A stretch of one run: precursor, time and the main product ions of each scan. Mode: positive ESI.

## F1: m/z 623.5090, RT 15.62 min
(293.1485, 999)
(433.3218, 757)
(364.3880, 727)
(349.2532, 606)
(131.0830, 545)
(339.2297, 545)

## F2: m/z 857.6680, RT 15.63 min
(857.6703, 999)
(194.1597, 105)
(537.4451, 66)
(614.0627, 56)
(691.1615, 47)
(701.5200, 45)
(795.4851, 45)
(797.5578, 41)
(570.4123, 38)
(809.5430, 38)
(415.2742, 36)
(534.9823, 34)
(537.7717, 34)
(644.9582, 34)
(696.2183, 34)
(772.6166, 34)
(816.4117, 34)
(841.5252, 34)

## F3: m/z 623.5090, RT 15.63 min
(623.5027, 999)
(200.9802, 523)
(578.5568, 379)
(619.8288, 379)
(591.3079, 361)
(379.0715, 343)
(245.0177, 325)

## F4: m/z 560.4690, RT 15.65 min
(227.2007, 999)
(187.1527, 695)
(271.0889, 543)
(335.2312, 543)
(303.1215, 521)
(259.1230, 478)
(167.0690, 434)
(473.7550, 434)
(538.0084, 434)
(203.0248, 391)

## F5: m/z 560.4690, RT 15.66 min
(184.9916, 999)
(286.0995, 605)
(348.3315, 605)
(511.1235, 605)
(245.0795, 575)
(291.1446, 575)
(476.1963, 575)
(269.2429, 545)
(295.2283, 545)
(304.2608, 545)
(478.4327, 545)
(560.4639, 545)

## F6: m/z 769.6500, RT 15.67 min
(583.3977, 999)
(642.4183, 569)
(391.2212, 416)
(479.3386, 375)
(313.2002, 347)
(699.4822, 347)
(345.2433, 333)
(748.6403, 333)
(495.3752, 319)
(707.4743, 319)
(769.6523, 319)
(523.4678, 305)
(566.9964, 305)
(373.9107, 277)
(582.8740, 277)
(686.9622, 263)
(723.9130, 250)

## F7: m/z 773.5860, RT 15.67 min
(760.3034, 999)
(497.3425, 556)
(675.6033, 480)
(689.5353, 468)
(617.3840, 392)
(647.4124, 379)
(323.0410, 341)
(504.5985, 341)
(537.1683, 341)
(437.9942, 303)
(502.9691, 303)
(711.5412, 303)
(476.2798, 291)
(89.0598, 278)
(119.1620, 265)
(460.8326, 265)
(117.0906, 253)
(183.0602, 253)
(602.3304, 253)
(613.5005, 253)
(437.2548, 240)
(420.2575, 228)
(707.2891, 228)

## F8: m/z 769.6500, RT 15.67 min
(769.6459, 999)
(590.9258, 916)
(728.6306, 835)
(373.1677, 755)
(530.1347, 674)
(659.1749, 674)
(685.4418, 593)
(552.1622, 566)
(160.0089, 539)
(572.4807, 539)
(263.1420, 512)
(755.6626, 512)
(59.0480, 485)
(177.0429, 485)
(737.2367, 485)

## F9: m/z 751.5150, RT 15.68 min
(751.5168, 999)
(133.0876, 99)
(611.2193, 91)
(249.0704, 69)
(707.3995, 64)
(524.2825, 61)
(301.0715, 48)

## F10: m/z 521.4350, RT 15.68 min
(107.9726, 999)
(226.9556, 999)
(386.1588, 953)
(392.2011, 908)
(493.3541, 908)
(305.0965, 818)

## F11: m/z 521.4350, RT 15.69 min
(282.0660, 999)
(369.8978, 999)
(247.0317, 908)
(344.7879, 636)
(125.0218, 605)
(176.0307, 575)
(192.9448, 575)
(232.9822, 545)

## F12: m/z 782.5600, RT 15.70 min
(409.7784, 999)
(233.1772, 905)
(715.2052, 887)
(157.1017, 688)
(247.8255, 688)
(409.7677, 662)
(646.9106, 615)
(575.4515, 579)
(219.1248, 525)
(720.2441, 489)
(286.8591, 434)
(588.8690, 434)
(667.6962, 398)
(700.9753, 380)
(351.2222, 362)
(401.0381, 362)
(513.3277, 362)
(561.8008, 362)
(652.8010, 362)
(269.2037, 344)
(599.0686, 344)
(313.0962, 326)
(347.2428, 326)
(409.3237, 326)
(609.7185, 326)
(634.9208, 326)
(698.5052, 326)
(736.5297, 326)

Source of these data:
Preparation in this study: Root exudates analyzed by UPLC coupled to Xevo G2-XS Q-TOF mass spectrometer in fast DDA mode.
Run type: pooled QC
Project: CoverCrop RootExudates LCMS/MS DDA
